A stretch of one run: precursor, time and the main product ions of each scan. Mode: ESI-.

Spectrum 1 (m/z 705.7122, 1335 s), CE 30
ABUNDANT (>50%):
302.8192	302.8384	62.0401	278.2248	438.1153	701.4282	223.7923	232.7339	170.7919	451.8236

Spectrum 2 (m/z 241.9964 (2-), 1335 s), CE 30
LESS ABUNDANT (15-50%):
237.0216	214.6499	252.0208	332.8237	477.2240	254.8435	209.1315
ABUNDANT (>50%):
214.6602	218.9758	302.8314

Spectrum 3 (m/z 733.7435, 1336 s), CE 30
LESS ABUNDANT (15-50%):
555.2406	701.9426	62.0360	97.9019	268.0262	152.0916	167.2186
ABUNDANT (>50%):
302.8324

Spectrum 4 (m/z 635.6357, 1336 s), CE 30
LOW ABUNDANCE (<15%):
355.3677	378.3481	472.7923	324.1349
LESS ABUNDANT (15-50%):
302.8328	210.9943	62.0104	389.9589	527.6598
ABUNDANT (>50%):
211.0066

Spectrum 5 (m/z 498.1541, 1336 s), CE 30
LESS ABUNDANT (15-50%):
406.3885	377.8278	281.7639	372.7471	167.0396	211.0114	147.0487	66.9051
ABUNDANT (>50%):
210.9881

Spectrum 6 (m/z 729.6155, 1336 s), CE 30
ABUNDANT (>50%):
302.8251	62.0327	538.1010	290.8982	510.4190	451.9845	120.0650	512.8655	288.3116	76.0831

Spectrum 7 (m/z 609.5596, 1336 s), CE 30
LESS ABUNDANT (15-50%):
91.0209	393.2584	62.0460	64.8824	327.3076	296.3348	467.7182	301.2915	309.7552
ABUNDANT (>50%):
302.8275

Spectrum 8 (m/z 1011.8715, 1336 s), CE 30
LESS ABUNDANT (15-50%):
105.0446	541.3036	466.3723	407.6851	112.0137	542.9315	141.0953	80.0401
ABUNDANT (>50%):
302.8290

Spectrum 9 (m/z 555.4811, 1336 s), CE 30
LESS ABUNDANT (15-50%):
289.8712	58.9559	354.3141
ABUNDANT (>50%):
302.8329	463.4531	207.2646	457.4860

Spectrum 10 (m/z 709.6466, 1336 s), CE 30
LOW ABUNDANCE (<15%):
62.0113	80.0115	151.1480	391.7360	76.9972	85.9484
LESS ABUNDANT (15-50%):
302.8238	211.0059
ABUNDANT (>50%):
210.9959

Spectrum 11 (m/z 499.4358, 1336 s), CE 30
LESS ABUNDANT (15-50%):
210.9736	330.8484	62.9556	90.9620	61.0404
ABUNDANT (>50%):
499.4350	210.9946

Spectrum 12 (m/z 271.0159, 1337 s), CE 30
LOW ABUNDANCE (<15%):
68.9945	62.0544	265.8790	89.9110	216.0554	173.1486	82.0560	62.9023	152.8454
ABUNDANT (>50%):
112.9845

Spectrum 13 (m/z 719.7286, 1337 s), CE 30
LESS ABUNDANT (15-50%):
62.0501	426.3672	701.6952	564.9879	719.7307	181.9005	604.1167	302.8433
ABUNDANT (>50%):
302.8267

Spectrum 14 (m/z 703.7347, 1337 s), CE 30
LESS ABUNDANT (15-50%):
62.0323	492.8318	307.3721	394.4206	263.1674	456.6567	541.5613	55.9119
ABUNDANT (>50%):
302.8336	703.7342

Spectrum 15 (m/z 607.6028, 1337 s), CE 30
LOW ABUNDANCE (<15%):
586.4330	419.4703	494.3537	331.0378	562.5590	177.9519
LESS ABUNDANT (15-50%):
302.8391	302.8198	211.0200
ABUNDANT (>50%):
211.0062

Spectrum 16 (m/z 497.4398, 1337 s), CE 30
ABUNDANT (>50%):
210.9852	481.4084	211.0096	302.8254	211.0027	303.7667	96.8646	98.9322	356.8735	109.8562

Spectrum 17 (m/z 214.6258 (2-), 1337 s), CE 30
ABUNDANT (>50%):
302.8357	211.2265	54.7656	286.8633	56.9208	299.1603	74.1904	180.6194	150.3556	61.4617

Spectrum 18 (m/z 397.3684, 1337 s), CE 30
ABUNDANT (>50%):
397.3705	302.8246	114.0163	302.8422	385.3759	271.7844	386.8696	380.2489	89.8849	211.7498

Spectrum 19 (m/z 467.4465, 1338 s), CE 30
LESS ABUNDANT (15-50%):
423.4215	302.8328	211.1656	61.9682	211.1720	179.1107
ABUNDANT (>50%):
213.0813	467.4460	213.0924	59.0128

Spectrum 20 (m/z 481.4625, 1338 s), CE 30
LESS ABUNDANT (15-50%):
211.1070	211.0799	327.0530	55.0246	188.9057
ABUNDANT (>50%):
215.0051	59.0127	481.4628	214.9937	302.8356

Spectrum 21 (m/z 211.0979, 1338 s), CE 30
ABUNDANT (>50%):
112.9843	86.1073	120.0163	83.0662	173.0819	51.9172	116.9265	182.8204

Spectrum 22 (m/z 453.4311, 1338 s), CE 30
LESS ABUNDANT (15-50%):
60.0846	149.8746	343.6970	209.7810
ABUNDANT (>50%):
453.4315	59.0126	211.2712	112.9844	302.8281	384.8879

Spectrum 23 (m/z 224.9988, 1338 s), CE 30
LESS ABUNDANT (15-50%):
148.9007	192.8896	116.8611	182.9521	130.9911	189.9830	154.9025
ABUNDANT (>50%):
224.9988	111.0053	181.0076

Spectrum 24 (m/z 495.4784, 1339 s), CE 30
LESS ABUNDANT (15-50%):
65.0381
ABUNDANT (>50%):
495.4776	211.0065	214.7681	59.0127	61.9525	324.9832	325.7199	264.8114	241.8253

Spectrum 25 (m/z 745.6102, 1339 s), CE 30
LESS ABUNDANT (15-50%):
558.6941	167.7902	690.3813	277.0836	343.7949	279.8862	211.8488	349.0322
ABUNDANT (>50%):
302.8358	61.9983

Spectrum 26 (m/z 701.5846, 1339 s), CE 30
ABUNDANT (>50%):
219.9140	529.6287	392.6786	86.0989	450.1470	66.0528	619.1621	220.8897	285.1910	72.9375

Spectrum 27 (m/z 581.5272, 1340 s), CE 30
LESS ABUNDANT (15-50%):
266.7977	402.1568	102.1324	97.9921
ABUNDANT (>50%):
302.8277	494.4099	418.3041

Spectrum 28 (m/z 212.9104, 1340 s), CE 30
LOW ABUNDANCE (<15%):
166.9933	112.9847	60.9417	125.9245	53.0624	85.1185
LESS ABUNDANT (15-50%):
118.9231	212.9105
ABUNDANT (>50%):
168.9886

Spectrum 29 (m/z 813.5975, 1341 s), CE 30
LESS ABUNDANT (15-50%):
580.7887	702.2620	604.5071	277.9590	227.2507	124.0578	62.0730
ABUNDANT (>50%):
302.8322	112.9845

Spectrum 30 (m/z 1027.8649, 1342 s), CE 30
LESS ABUNDANT (15-50%):
744.0861	280.2103	348.1859	602.2166
ABUNDANT (>50%):
302.8323

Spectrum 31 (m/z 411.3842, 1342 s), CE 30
LESS ABUNDANT (15-50%):
411.3852	210.7618	192.7881	283.1529	187.8877	150.0904	132.0459	248.0934
ABUNDANT (>50%):
210.7549	302.8261

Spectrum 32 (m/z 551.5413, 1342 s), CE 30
ABUNDANT (>50%):
302.8304	59.0128	488.2708	440.4636	184.1229	291.2027	92.9822	128.1544	50.0186

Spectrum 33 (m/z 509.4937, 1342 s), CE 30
ABUNDANT (>50%):
210.9313	509.4956	59.0128	302.8385	479.4836	400.7608	280.3163	110.8909	104.0985	210.9502

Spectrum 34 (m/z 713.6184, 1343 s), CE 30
ABUNDANT (>50%):
174.0334	503.3433	526.0922	420.3372	282.7435	156.8426

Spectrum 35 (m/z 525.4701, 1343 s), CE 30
ABUNDANT (>50%):
509.4387	210.8346	210.8619	302.8353	295.2607	238.9001	131.9856	318.8686	376.6761	97.9896

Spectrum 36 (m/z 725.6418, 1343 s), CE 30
LESS ABUNDANT (15-50%):
344.8729	308.9608
ABUNDANT (>50%):
302.8284	210.9057	258.8758	496.4658	148.9733

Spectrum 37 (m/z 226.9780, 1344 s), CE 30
LESS ABUNDANT (15-50%):
68.9946
ABUNDANT (>50%):
112.9845

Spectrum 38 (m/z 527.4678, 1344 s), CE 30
LESS ABUNDANT (15-50%):
93.0168	302.8316	210.8219
ABUNDANT (>50%):
527.4675	210.8431

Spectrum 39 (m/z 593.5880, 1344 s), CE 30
LESS ABUNDANT (15-50%):
302.8274	526.2073	141.1324	459.4831	384.0996	304.1868	165.0653
ABUNDANT (>50%):
215.0192	215.0084

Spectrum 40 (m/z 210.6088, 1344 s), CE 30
LESS ABUNDANT (15-50%):
62.8515	51.7401	55.2704	99.5254	167.1067	57.2598	72.0335	164.5108	83.7454
ABUNDANT (>50%):
112.9846

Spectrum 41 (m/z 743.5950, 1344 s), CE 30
ABUNDANT (>50%):
302.8290	285.1942	654.0618	87.0619	159.9860	89.0776	202.9435

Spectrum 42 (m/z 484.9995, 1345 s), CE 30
ABUNDANT (>50%):
211.0712	302.8268	425.2719	286.3542	302.9001	181.1128	379.7001

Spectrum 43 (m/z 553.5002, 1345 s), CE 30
LESS ABUNDANT (15-50%):
537.4731	382.1020	379.9661	62.0356	92.8646	418.8690	234.0087	233.9952	278.2302
ABUNDANT (>50%):
302.8304

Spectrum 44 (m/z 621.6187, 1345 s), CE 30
LESS ABUNDANT (15-50%):
278.8342	588.7828	621.6179	184.1974	295.1446	174.9510
ABUNDANT (>50%):
215.0063

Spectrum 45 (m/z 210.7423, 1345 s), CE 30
LESS ABUNDANT (15-50%):
93.0874
ABUNDANT (>50%):
112.9848	167.1073	62.0544	93.0841	155.1764	86.9154

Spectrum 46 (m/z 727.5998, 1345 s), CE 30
LESS ABUNDANT (15-50%):
672.2844	418.7227	173.1756	100.0438	86.9607	62.0258	118.9364
ABUNDANT (>50%):
302.8241	302.8418

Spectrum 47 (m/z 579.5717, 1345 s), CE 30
LESS ABUNDANT (15-50%):
434.8158	324.3235	119.1409	72.0054
ABUNDANT (>50%):
302.8290	316.8915	271.1941	381.4053

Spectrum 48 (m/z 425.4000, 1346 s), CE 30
ABUNDANT (>50%):
425.4009	346.2869	262.8114	294.8487	281.7825	117.8503	253.7342	125.0466	267.7430	304.3622

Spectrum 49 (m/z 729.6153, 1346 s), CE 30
ABUNDANT (>50%):
302.8368	411.6706	229.0081	700.4224	619.9408	86.0103	138.8804	69.9481	109.9788

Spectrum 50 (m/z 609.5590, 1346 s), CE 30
LESS ABUNDANT (15-50%):
302.8307	593.5293	215.0088	315.8697	567.8973	61.9496	191.2471	85.0655	192.8683
ABUNDANT (>50%):
215.0189

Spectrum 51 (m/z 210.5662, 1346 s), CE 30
ABUNDANT (>50%):
112.9845	167.1070	126.0318	179.0717	106.0217	85.8877

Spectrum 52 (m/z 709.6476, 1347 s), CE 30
LESS ABUNDANT (15-50%):
60.0361
ABUNDANT (>50%):
302.8280	244.2456	83.0683	162.8761	151.8980	158.9344	93.9457

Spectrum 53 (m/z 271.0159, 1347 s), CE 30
LOW ABUNDANCE (<15%):
211.0049	189.0447	241.2889	93.8750	200.9147	176.1291
LESS ABUNDANT (15-50%):
210.9920	68.9946
ABUNDANT (>50%):
112.9845

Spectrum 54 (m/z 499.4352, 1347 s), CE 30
LOW ABUNDANCE (<15%):
61.9839	96.8938	115.9718	80.9660	71.0166
LESS ABUNDANT (15-50%):
93.0167	302.8284	383.2530
ABUNDANT (>50%):
212.0436	499.4362

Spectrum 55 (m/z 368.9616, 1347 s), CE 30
ABUNDANT (>50%):
138.9991	302.8270	247.8298	310.7488	232.9859	265.7337	248.1934	89.0051	133.1655	328.9270

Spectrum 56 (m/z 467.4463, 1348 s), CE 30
LESS ABUNDANT (15-50%):
192.8931	211.1539	444.5298	145.9966	444.0068	82.0473	78.0606	218.8301
ABUNDANT (>50%):
467.4473	211.1768

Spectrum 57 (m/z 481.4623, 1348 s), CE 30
LESS ABUNDANT (15-50%):
59.0127	211.0900	211.7608	302.8269	481.4626	211.1128	475.3524	120.0679	311.7307
ABUNDANT (>50%):
211.7505

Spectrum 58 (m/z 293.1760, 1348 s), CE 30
LESS ABUNDANT (15-50%):
95.9022	196.0367
ABUNDANT (>50%):
236.1052	221.1540	293.1780	93.0935

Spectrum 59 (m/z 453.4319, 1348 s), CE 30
LESS ABUNDANT (15-50%):
66.0656	444.0961	355.1671	411.0879	50.9484
ABUNDANT (>50%):
214.9951	59.0127	453.4323

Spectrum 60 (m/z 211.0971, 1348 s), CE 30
LESS ABUNDANT (15-50%):
60.0690	60.9715
ABUNDANT (>50%):
112.9846	167.1070	148.0802	74.1082

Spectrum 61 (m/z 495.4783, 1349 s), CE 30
LESS ABUNDANT (15-50%):
302.8168	495.4788	62.0686	57.0514	107.9836	421.2492	56.8963	180.1314
ABUNDANT (>50%):
302.8365	211.0034

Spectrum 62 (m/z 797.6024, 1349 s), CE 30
ABUNDANT (>50%):
112.9847	302.8282	488.5178	565.1835	219.7729	497.7998	194.9991	397.2966	174.8829	147.9355

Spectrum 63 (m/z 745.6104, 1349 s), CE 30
LESS ABUNDANT (15-50%):
308.1782	166.1547	186.0452	61.9980	172.0553
ABUNDANT (>50%):
302.8336

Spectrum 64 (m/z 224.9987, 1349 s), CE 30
LESS ABUNDANT (15-50%):
181.0084	164.8947	50.0477	103.9236	55.0093
ABUNDANT (>50%):
111.0051	224.9980

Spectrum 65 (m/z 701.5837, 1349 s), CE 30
ABUNDANT (>50%):
302.8227	469.1238	443.4563	87.8615	131.8980	528.9786	623.3609	80.9816	75.9776	80.0843

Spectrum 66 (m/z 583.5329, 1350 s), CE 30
LESS ABUNDANT (15-50%):
87.0344	312.1241	113.9385
ABUNDANT (>50%):
215.0088	215.0195	583.5284	302.8256	345.7486	283.9920	277.8282

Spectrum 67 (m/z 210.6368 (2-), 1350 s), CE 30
LESS ABUNDANT (15-50%):
129.4786	323.0629	55.2473	150.0058	189.9594	160.6529
ABUNDANT (>50%):
214.6542	167.1071	112.9846	214.6652

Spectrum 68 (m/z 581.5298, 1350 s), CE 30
ABUNDANT (>50%):
389.7965	331.8737	57.9502	344.3502	166.1371	244.1325

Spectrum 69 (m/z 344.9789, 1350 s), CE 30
LESS ABUNDANT (15-50%):
56.0602	146.0449	186.1193	320.7255	141.1140
ABUNDANT (>50%):
280.9824

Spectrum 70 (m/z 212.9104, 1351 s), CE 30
LOW ABUNDANCE (<15%):
169.1594	187.0944	173.0573	94.8566	124.0501	82.9883
LESS ABUNDANT (15-50%):
212.9100
ABUNDANT (>50%):
168.9886	118.9231

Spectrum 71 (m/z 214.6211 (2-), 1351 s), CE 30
ABUNDANT (>50%):
223.5442	343.0954	366.0931	192.9957	75.5381	80.1470	51.2605	172.7058	89.9017	105.2357

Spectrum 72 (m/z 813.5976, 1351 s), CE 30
LESS ABUNDANT (15-50%):
313.3618	702.0057	496.1394	464.5502	334.2197	80.9063	259.2832	62.0713
ABUNDANT (>50%):
112.9844	302.8351

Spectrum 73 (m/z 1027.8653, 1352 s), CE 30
ABUNDANT (>50%):
302.8348	302.8481	933.5900	290.8772	679.0532	73.9546	117.1259	243.9469	727.3783	380.7467

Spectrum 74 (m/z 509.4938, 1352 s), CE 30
LOW ABUNDANCE (<15%):
76.9645
LESS ABUNDANT (15-50%):
210.9439	210.9132	302.8352	433.1044	59.0128	189.9694	231.0951
ABUNDANT (>50%):
210.9277

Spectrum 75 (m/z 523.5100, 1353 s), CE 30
ABUNDANT (>50%):
210.8438	349.4235	146.9517	187.1131

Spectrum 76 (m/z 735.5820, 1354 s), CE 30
ABUNDANT (>50%):
281.2054	242.7474	527.8627	112.0898	380.7716	153.0027	70.0172

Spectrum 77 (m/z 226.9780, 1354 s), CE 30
LESS ABUNDANT (15-50%):
68.9946
ABUNDANT (>50%):
112.9845

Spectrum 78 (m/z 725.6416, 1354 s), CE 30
ABUNDANT (>50%):
364.3420	505.9719	560.3726	324.2581	205.1964	112.0993	453.0122	362.4205	430.2293	178.9317

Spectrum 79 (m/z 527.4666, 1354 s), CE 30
LESS ABUNDANT (15-50%):
210.8433	302.8342	523.9031	168.0181	93.0167	346.7816	286.0340	77.9120	84.9228
ABUNDANT (>50%):
527.4650

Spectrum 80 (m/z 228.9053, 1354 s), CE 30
LOW ABUNDANCE (<15%):
68.9946	93.9031	121.0697	166.8599
LESS ABUNDANT (15-50%):
182.9879	196.9152	228.9054
ABUNDANT (>50%):
112.9844

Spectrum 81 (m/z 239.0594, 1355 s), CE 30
LOW ABUNDANCE (<15%):
151.1117	163.8870	72.0986	214.1853
LESS ABUNDANT (15-50%):
206.9421	214.1995	195.1383	164.8952	102.9559
ABUNDANT (>50%):
223.0280

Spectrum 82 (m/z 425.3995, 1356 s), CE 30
LESS ABUNDANT (15-50%):
69.8891	187.8573	61.9490	164.1017	199.2374	97.0667
ABUNDANT (>50%):
302.8294	401.0797	59.0127

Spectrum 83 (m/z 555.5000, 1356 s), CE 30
LESS ABUNDANT (15-50%):
302.8294	93.0166	445.5365	312.1602	258.1393	186.1117	92.9622	100.0980	97.0112
ABUNDANT (>50%):
555.4976

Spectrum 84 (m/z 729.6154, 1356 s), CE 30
LESS ABUNDANT (15-50%):
701.8151	493.3196	308.9081	62.0587	159.8740	451.2051	75.9912	150.0412	183.9377
ABUNDANT (>50%):
302.8312

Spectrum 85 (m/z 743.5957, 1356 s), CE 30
LESS ABUNDANT (15-50%):
150.9681	311.0611
ABUNDANT (>50%):
302.8309	711.4881	546.7950	86.8707

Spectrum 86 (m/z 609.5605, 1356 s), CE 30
ABUNDANT (>50%):
302.8267	283.8236	75.1099	71.0767	111.1457	63.0927

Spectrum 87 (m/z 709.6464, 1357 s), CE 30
LESS ABUNDANT (15-50%):
483.4159	427.5754	186.4039	99.6917	59.3981	60.3768	75.8237	102.4616	227.4748
ABUNDANT (>50%):
215.0143

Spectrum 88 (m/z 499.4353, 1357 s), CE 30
LESS ABUNDANT (15-50%):
302.8236	210.9642	104.8646	87.9797	377.9119	127.8381	316.0421	286.9025
ABUNDANT (>50%):
499.4352	210.9895

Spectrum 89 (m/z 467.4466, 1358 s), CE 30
ABUNDANT (>50%):
467.4488	211.1905	302.8258	211.1666	59.9330	54.8925	175.0756	123.0204	58.0790	190.7791

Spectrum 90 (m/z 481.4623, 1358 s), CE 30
LESS ABUNDANT (15-50%):
311.1583	302.8265	59.0127	409.3112	149.9962	211.0668	218.0776
ABUNDANT (>50%):
211.0987	211.0809	481.4628

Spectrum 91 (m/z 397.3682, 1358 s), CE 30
LESS ABUNDANT (15-50%):
112.9769
ABUNDANT (>50%):
59.0127	302.8301	214.2002	90.9627

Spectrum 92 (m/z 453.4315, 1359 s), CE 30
LESS ABUNDANT (15-50%):
453.4319	59.0127	343.1052	112.9847	210.7764	162.9560	412.7749	280.8515
ABUNDANT (>50%):
210.7605	302.8324

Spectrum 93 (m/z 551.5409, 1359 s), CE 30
LESS ABUNDANT (15-50%):
544.6417	233.8262	64.0258	183.0225
ABUNDANT (>50%):
302.8302	468.5225	139.0568

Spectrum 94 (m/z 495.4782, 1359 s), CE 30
LESS ABUNDANT (15-50%):
153.8656	86.9795
ABUNDANT (>50%):
211.0168	210.9941	480.5363	232.1290	218.7955	263.8143	156.8184	231.7755

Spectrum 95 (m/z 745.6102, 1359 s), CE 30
LESS ABUNDANT (15-50%):
110.0906	219.9157	143.9968	137.8370	169.1701	122.0606
ABUNDANT (>50%):
302.8376	62.0689

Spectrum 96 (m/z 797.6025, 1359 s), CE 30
LESS ABUNDANT (15-50%):
68.9947	302.8239	421.8484	350.4048	467.2941	607.4889	243.9443	688.3733	276.9171
ABUNDANT (>50%):
112.9844

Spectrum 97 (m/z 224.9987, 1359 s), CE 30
LESS ABUNDANT (15-50%):
163.8871	181.0076	68.9946	192.8909	108.9449	59.0821	195.1438
ABUNDANT (>50%):
111.0052	224.9985	164.8953

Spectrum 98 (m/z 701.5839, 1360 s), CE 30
LESS ABUNDANT (15-50%):
163.1519	302.8067	522.9256	172.8350	613.3708	255.9117	213.0911	112.1165	110.1382
ABUNDANT (>50%):
302.8341

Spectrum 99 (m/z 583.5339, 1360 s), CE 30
LESS ABUNDANT (15-50%):
317.9204	123.9363	63.9858	70.0722	73.9999
ABUNDANT (>50%):
583.5294	302.8395	199.1798

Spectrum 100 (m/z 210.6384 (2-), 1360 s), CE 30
LESS ABUNDANT (15-50%):
108.9943	135.3849	96.8610
ABUNDANT (>50%):
112.9845	214.6600	302.8312	167.1071	214.6492	160.7062	156.7610

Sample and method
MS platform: Thermo Q Exactive HF-X Orbitrap
Run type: pooled QC
Method: data-dependent MS2, negative mode
Run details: material: Hep3B Cells; chromatography: Reversed phase; Thermo Accucore C30 (150 x 2.1mm,2.6um)
Project: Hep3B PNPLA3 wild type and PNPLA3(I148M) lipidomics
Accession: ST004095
